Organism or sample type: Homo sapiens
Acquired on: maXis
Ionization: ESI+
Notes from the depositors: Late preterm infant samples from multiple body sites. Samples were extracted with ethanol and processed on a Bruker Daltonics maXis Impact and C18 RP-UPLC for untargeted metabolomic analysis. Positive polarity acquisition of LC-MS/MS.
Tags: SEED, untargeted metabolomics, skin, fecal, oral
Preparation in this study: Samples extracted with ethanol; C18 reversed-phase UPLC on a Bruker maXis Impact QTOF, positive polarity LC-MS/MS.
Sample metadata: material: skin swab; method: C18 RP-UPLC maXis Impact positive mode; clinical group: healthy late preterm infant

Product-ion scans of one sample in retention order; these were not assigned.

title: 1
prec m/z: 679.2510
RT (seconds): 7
mass/charge  I
337.105  50
338.106  12
365.135  100
366.139  25
367.140  3
$$$$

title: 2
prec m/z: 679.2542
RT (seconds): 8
mass/charge  I
337.105  58
338.110  11
365.137  100
366.140  23
367.146  3
622.023  3
$$$$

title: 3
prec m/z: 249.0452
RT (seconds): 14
mass/charge  I
101.009  39
113.008  21
119.019  67
120.019  8
121.017  8
129.003  50
130.004  9
131.019  52
132.021  13
137.027  27
138.029  8
143.018  46
145.033  9
147.014  100
148.014  19
149.029  31
155.019  30
159.015  11
161.028  49
171.013  16
173.029  47
177.023  11
$$$$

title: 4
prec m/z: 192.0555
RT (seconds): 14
mass/charge  I
97.028  12
101.008  27
113.008  31
115.025  14
119.019  62
127.025  20
131.019  85
132.022  15
137.028  18
139.022  12
143.018  69
145.017  11
145.035  16
149.029  42
155.019  59
157.033  15
161.027  62
162.029  14
167.020  14
173.029  100
175.027  17
185.030  40
$$$$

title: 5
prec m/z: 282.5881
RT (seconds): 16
mass/charge  I
85.030  21
97.030  15
127.037  23
129.029  15
138.034  19
143.019  52
144.034  15
145.037  17
147.037  23
155.019  55
156.044  15
161.030  42
162.042  18
173.029  100
174.036  19
175.029  19
183.050  25
185.029  58
191.039  14
192.054  31
203.040  44
221.049  22
$$$$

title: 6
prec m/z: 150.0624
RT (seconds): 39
mass/charge  I
77.040  13
95.050  17
105.034  100
106.038  5
$$$$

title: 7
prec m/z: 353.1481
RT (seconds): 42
mass/charge  I
115.011  6
133.019  28
149.011  8
151.029  23
171.030  6
173.049  15
189.042  26
191.059  63
192.064  7
207.056  26
209.030  6
209.071  81
219.053  97
221.076  4
237.017  5
237.065  100
238.069  9
307.141  6
$$$$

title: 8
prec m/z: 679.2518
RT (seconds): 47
mass/charge  I
337.104  62
338.106  9
339.113  3
365.135  100
366.140  28
367.139  3
$$$$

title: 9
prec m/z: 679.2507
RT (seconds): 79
mass/charge  I
337.105  59
338.109  10
365.136  100
366.139  22
367.142  5
$$$$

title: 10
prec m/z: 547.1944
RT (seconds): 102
mass/charge  I
233.078  18
234.080  3
337.104  100
338.108  26
339.111  3
407.053  2
$$$$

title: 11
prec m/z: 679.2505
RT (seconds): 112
mass/charge  I
337.105  60
338.108  12
365.136  100
366.138  23
367.141  2
$$$$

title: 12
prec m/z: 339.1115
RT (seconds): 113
mass/charge  I
105.035  23
163.074  25
217.042  5
235.053  6
337.105  100
$$$$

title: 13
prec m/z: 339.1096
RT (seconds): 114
mass/charge  I
105.035  13
163.073  24
233.083  4
235.048  5
337.103  100
339.107  7
$$$$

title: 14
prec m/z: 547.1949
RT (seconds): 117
mass/charge  I
233.078  17
337.104  100
338.108  17
339.108  4
$$$$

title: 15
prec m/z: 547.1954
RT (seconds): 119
mass/charge  I
233.077  15
234.083  2
337.105  100
338.107  22
339.117  4
$$$$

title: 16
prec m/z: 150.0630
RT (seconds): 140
mass/charge  I
77.040  22
95.049  29
96.052  6
105.035  100
106.048  10
$$$$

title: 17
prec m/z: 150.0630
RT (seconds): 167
mass/charge  I
77.040  14
95.050  19
105.035  100
106.048  5
122.019  5
$$$$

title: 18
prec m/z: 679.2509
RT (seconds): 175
mass/charge  I
337.104  47
338.105  12
365.135  100
366.138  18
367.141  6
$$$$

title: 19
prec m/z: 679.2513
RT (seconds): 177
mass/charge  I
337.104  55
338.110  9
339.117  2
365.136  100
366.140  27
367.138  4
$$$$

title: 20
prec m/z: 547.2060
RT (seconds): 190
mass/charge  I
233.077  13
267.159  3
291.123  3
307.147  3
323.145  2
337.104  100
338.107  19
339.110  3
545.199  2
547.213  6
$$$$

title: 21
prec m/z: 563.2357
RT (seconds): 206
mass/charge  I
227.059  5
245.069  12
247.093  9
261.042  2
263.079  21
264.078  3
267.155  6
285.130  3
299.092  2
301.095  40
302.098  4
305.139  2
317.067  3
319.105  100
320.108  14
321.128  4
337.104  8
563.238  9
$$$$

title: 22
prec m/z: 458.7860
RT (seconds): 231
mass/charge  I
89.061  15
133.086  11
149.096  6
177.113  6
197.014  4
215.019  4
233.077  100
234.080  15
249.144  25
250.146  5
251.160  6
263.085  4
267.054  6
285.063  7
289.103  5
301.097  5
$$$$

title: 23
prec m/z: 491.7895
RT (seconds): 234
mass/charge  I
58.046  12
80.056  15
87.042  9
89.060  44
102.068  30
105.031  9
124.079  13
133.085  100
149.057  11
155.100  11
177.111  26
215.024  16
233.078  17
267.048  10
277.095  11
279.120  11
281.138  10
283.037  10
283.154  14
285.062  16
303.031  14
303.143  13
$$$$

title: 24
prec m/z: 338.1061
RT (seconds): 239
mass/charge  I
125.091  24
149.055  24
197.012  49
215.022  39
277.099  57
293.069  24
297.039  36
336.182  43
338.105  100
$$$$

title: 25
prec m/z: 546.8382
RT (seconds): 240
mass/charge  I
89.059  5
133.086  6
177.111  3
233.076  15
337.103  100
338.106  16
$$$$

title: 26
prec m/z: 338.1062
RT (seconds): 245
mass/charge  I
149.060  35
163.110  40
197.008  63
215.017  66
285.067  48
338.106  100
$$$$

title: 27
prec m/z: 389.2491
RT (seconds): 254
mass/charge  I
105.036  3
149.060  4
151.073  3
155.105  3
217.085  6
235.083  3
285.062  3
305.077  6
333.167  3
387.233  12
389.249  100
$$$$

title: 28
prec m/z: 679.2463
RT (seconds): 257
mass/charge  I
335.177  4
337.103  53
338.105  10
365.134  100
365.190  3
366.138  25
367.143  4
367.198  2
$$$$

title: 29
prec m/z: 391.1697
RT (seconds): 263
mass/charge  I
83.085  7
107.083  5
109.099  5
111.081  7
125.094  14
149.098  9
157.083  7
171.101  8
189.106  9
197.026  6
215.024  6
217.144  12
227.115  5
233.075  8
389.190  15
391.170  100
$$$$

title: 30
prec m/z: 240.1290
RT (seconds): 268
mass/charge  I
77.041  3
95.049  6
105.033  100
106.037  10
163.074  30
$$$$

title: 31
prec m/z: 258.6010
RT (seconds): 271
mass/charge  I
77.040  3
95.049  4
105.033  100
106.037  12
131.001  2
133.015  2
160.990  7
163.074  43
164.077  7
179.000  19
180.003  2
193.015  2
197.010  34
198.013  3
211.025  3
215.021  47
216.023  4
229.035  2
233.029  2
$$$$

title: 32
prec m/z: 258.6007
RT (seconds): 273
mass/charge  I
77.040  3
95.049  3
105.033  100
106.036  8
133.015  3
160.989  5
163.074  39
164.076  6
179.000  14
197.010  24
198.014  2
211.028  2
215.021  35
216.025  3
233.030  2
$$$$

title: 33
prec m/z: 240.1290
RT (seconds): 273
mass/charge  I
77.040  3
95.049  4
105.033  100
106.037  10
163.074  23
164.076  3
$$$$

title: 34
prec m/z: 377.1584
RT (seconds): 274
mass/charge  I
105.033  18
149.059  4
160.989  7
163.072  3
177.066  3
179.000  12
191.058  6
197.010  27
197.082  5
198.013  4
209.066  10
215.020  43
216.024  3
233.030  3
258.099  100
259.103  5
277.070  2
295.083  19
296.084  4
313.093  22
314.098  5
$$$$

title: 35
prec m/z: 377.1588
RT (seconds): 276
mass/charge  I
105.033  19
145.069  8
160.989  8
173.047  4
179.000  21
191.057  10
197.010  36
197.081  25
206.086  10
209.067  9
215.021  58
216.025  4
233.032  4
255.050  4
258.099  100
259.102  6
277.072  8
295.082  47
296.086  6
313.093  26
314.095  3
319.047  3
$$$$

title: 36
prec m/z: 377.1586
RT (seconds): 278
mass/charge  I
105.033  21
145.068  7
160.990  9
163.072  3
173.046  5
179.000  26
191.057  10
197.010  43
197.081  26
206.086  11
209.066  11
215.020  62
216.022  5
255.054  4
258.099  100
259.100  6
277.073  10
289.133  3
295.084  48
296.086  8
313.095  26
314.098  4
$$$$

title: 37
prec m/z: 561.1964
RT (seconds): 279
mass/charge  I
160.989  7
179.001  13
197.010  22
215.020  31
237.043  6
255.053  6
261.107  15
277.073  8
295.082  36
296.084  6
313.093  47
314.096  9
323.077  100
323.145  3
323.183  4
324.081  16
325.078  3
325.205  3
341.087  81
342.089  10
515.192  5
559.334  4
$$$$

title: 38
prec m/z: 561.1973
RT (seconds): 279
mass/charge  I
160.989  7
178.999  13
197.010  28
215.021  27
255.049  6
261.106  19
262.112  5
277.072  7
295.082  40
296.082  4
313.094  51
314.095  7
321.162  9
323.077  100
323.179  5
324.083  14
325.081  5
341.026  4
341.089  74
342.094  15
353.223  8
515.191  5
$$$$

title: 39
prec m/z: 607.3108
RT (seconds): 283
mass/charge  I
229.073  7
247.081  12
261.108  19
262.108  9
269.102  6
287.112  5
351.180  11
353.226  3
365.134  28
366.138  35
367.143  9
367.208  8
369.094  6
369.192  100
370.197  21
385.188  6
387.203  87
388.207  22
389.209  5
605.325  4
605.377  3
607.314  8
$$$$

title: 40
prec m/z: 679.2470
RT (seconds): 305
mass/charge  I
243.135  2
335.184  3
337.100  50
338.104  10
365.133  100
366.138  26
367.110  3
367.136  5
385.185  4
387.203  2
677.386  3
$$$$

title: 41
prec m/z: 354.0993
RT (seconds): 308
mass/charge  I
127.108  22
178.998  30
197.011  34
215.020  64
267.117  42
354.099  100
$$$$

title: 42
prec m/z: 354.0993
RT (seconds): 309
mass/charge  I
105.035  47
179.001  45
197.009  55
215.021  100
267.121  66
291.149  73
295.081  59
354.100  95
$$$$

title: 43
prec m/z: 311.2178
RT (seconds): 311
mass/charge  I
93.069  10
105.033  55
107.085  8
119.081  6
121.102  14
123.080  6
125.093  9
133.100  7
137.094  6
149.058  100
149.090  12
165.087  8
197.005  5
215.021  9
237.100  6
275.196  10
309.126  33
$$$$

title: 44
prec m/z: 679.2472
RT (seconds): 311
mass/charge  I
337.101  47
338.108  13
351.205  2
353.097  21
354.103  3
365.133  100
365.190  2
366.135  20
367.135  4
385.193  2
387.200  4
$$$$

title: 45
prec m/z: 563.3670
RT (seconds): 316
mass/charge  I
159.115  1
201.120  1
207.092  1
213.105  2
227.128  2
233.076  2
245.137  1
251.122  1
261.111  2
262.111  2
285.054  1
321.166  1
337.101  3
351.179  1
353.095  8
353.190  2
354.100  3
447.262  1
560.317  1
561.297  2
561.338  7
563.370  100
$$$$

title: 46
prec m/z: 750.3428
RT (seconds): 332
mass/charge  I
95.047  11
145.096  8
169.100  9
195.113  23
211.145  12
212.144  8
253.155  74
254.161  8
271.168  11
313.177  53
314.181  13
365.133  12
373.200  25
395.179  8
409.161  42
455.201  10
515.218  10
575.244  19
613.283  8
635.263  59
695.279  100
696.280  13
$$$$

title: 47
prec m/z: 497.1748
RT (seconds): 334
mass/charge  I
215.021  6
261.107  69
262.109  10
277.065  17
285.065  7
375.140  5
381.086  7
495.257  4
497.172  100
$$$$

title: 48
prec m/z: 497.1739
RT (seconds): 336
mass/charge  I
105.036  2
133.082  2
149.057  2
215.026  2
233.074  11
261.106  32
262.111  3
277.067  3
285.064  3
303.027  2
305.097  2
381.090  8
382.091  2
494.306  2
495.241  2
495.294  3
497.172  100
$$$$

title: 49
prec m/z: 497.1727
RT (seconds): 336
mass/charge  I
121.099  2
133.081  1
149.059  3
157.085  2
163.114  2
178.995  2
197.015  2
215.017  2
233.075  10
261.107  29
262.112  4
267.053  2
285.057  2
305.104  3
306.099  2
373.227  1
381.090  11
382.099  2
495.239  2
497.172  100
$$$$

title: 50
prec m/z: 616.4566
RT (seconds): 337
mass/charge  I
117.089  19
149.060  7
261.102  22
287.945  9
290.923  8
303.119  19
304.122  7
331.953  11
337.099  42
351.954  8
379.110  17
379.152  11
393.968  25
409.159  23
413.974  20
455.985  20
475.988  33
477.983  49
539.999  100
558.009  38
613.299  33
614.283  11
$$$$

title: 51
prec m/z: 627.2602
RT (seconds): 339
mass/charge  I
149.057  4
213.105  4
227.126  7
249.058  3
263.074  3
279.233  3
407.050  10
409.050  5
415.972  4
439.160  11
457.174  4
471.190  5
542.001  13
565.221  5
623.028  7
624.027  100
624.295  13
624.424  3
625.025  13
625.239  4
625.310  5
627.263  14
$$$$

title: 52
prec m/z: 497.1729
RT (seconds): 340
mass/charge  I
129.052  1
149.059  1
157.080  1
215.021  1
233.075  33
234.081  4
261.107  7
262.110  2
277.064  3
285.065  1
305.095  1
381.090  32
382.095  8
497.173  100
$$$$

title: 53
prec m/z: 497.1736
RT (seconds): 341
mass/charge  I
105.034  2
129.051  7
135.115  1
151.108  1
161.035  1
163.073  1
215.024  1
233.077  19
234.079  3
261.106  13
262.110  2
277.066  15
278.068  3
305.092  1
375.138  4
376.136  1
381.089  17
382.094  4
383.092  1
409.127  1
495.295  2
497.172  100
$$$$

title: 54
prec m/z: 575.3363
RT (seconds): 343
mass/charge  I
97.101  6
125.095  19
153.087  4
171.099  16
189.110  22
227.125  32
245.136  17
261.106  48
262.109  8
337.101  100
338.105  16
365.132  25
366.139  8
369.223  14
370.226  4
387.233  20
397.212  4
399.236  4
415.227  13
539.313  7
540.319  4
557.321  5
$$$$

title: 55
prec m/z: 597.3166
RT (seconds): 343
mass/charge  I
125.092  5
171.102  4
189.112  7
211.092  11
227.126  6
285.062  3
337.101  6
351.213  4
353.205  3
365.134  4
369.191  7
389.167  4
407.053  13
409.054  4
409.213  21
410.219  7
413.207  4
437.212  8
438.205  4
595.342  48
597.319  100
$$$$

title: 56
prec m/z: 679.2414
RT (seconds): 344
mass/charge  I
184.071  2
337.102  47
338.107  11
365.132  100
366.135  21
367.138  3
383.170  2
677.429  4
$$$$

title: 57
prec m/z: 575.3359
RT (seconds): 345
mass/charge  I
125.094  11
171.098  9
189.109  16
227.125  21
228.129  4
233.072  4
245.137  12
261.107  54
262.110  8
335.215  4
337.101  100
338.103  21
339.101  4
365.131  23
366.135  11
369.225  6
387.233  8
388.239  4
399.239  4
415.226  5
455.255  3
557.322  4
$$$$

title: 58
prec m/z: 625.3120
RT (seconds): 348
mass/charge  I
393.965  2
413.973  2
455.981  2
475.987  3
477.983  5
540.000  12
558.010  4
622.021  100
623.024  26
625.311  8
$$$$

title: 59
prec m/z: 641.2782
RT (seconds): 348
mass/charge  I
125.094  6
149.057  10
227.055  5
227.125  60
228.126  9
245.065  9
263.076  25
264.083  5
301.094  9
324.141  4
325.137  5
337.102  15
338.102  4
415.162  17
453.174  85
454.173  25
455.183  5
471.134  4
471.190  46
472.190  8
639.327  9
641.276  100
$$$$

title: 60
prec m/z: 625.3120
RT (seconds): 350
mass/charge  I
393.967  3
455.981  2
475.989  3
477.984  5
540.001  12
541.004  2
558.010  4
622.022  100
623.025  26
625.311  3
$$$$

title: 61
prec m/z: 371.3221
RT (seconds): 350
mass/charge  I
97.099  5
197.011  7
215.025  6
268.259  100
269.264  22
343.161  7
358.188  6
$$$$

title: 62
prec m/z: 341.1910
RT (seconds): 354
mass/charge  I
79.056  5
95.048  5
105.033  100
106.036  6
109.099  5
163.074  85
164.075  6
197.011  6
215.024  5
339.103  5
341.186  24
$$$$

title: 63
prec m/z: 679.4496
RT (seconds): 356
mass/charge  I
184.071  3
243.098  2
335.214  2
337.100  37
338.105  10
339.112  2
363.113  4
365.131  86
365.226  4
366.135  19
367.142  3
367.203  9
368.208  2
369.188  2
381.132  2
677.384  2
677.438  3
679.452  100
$$$$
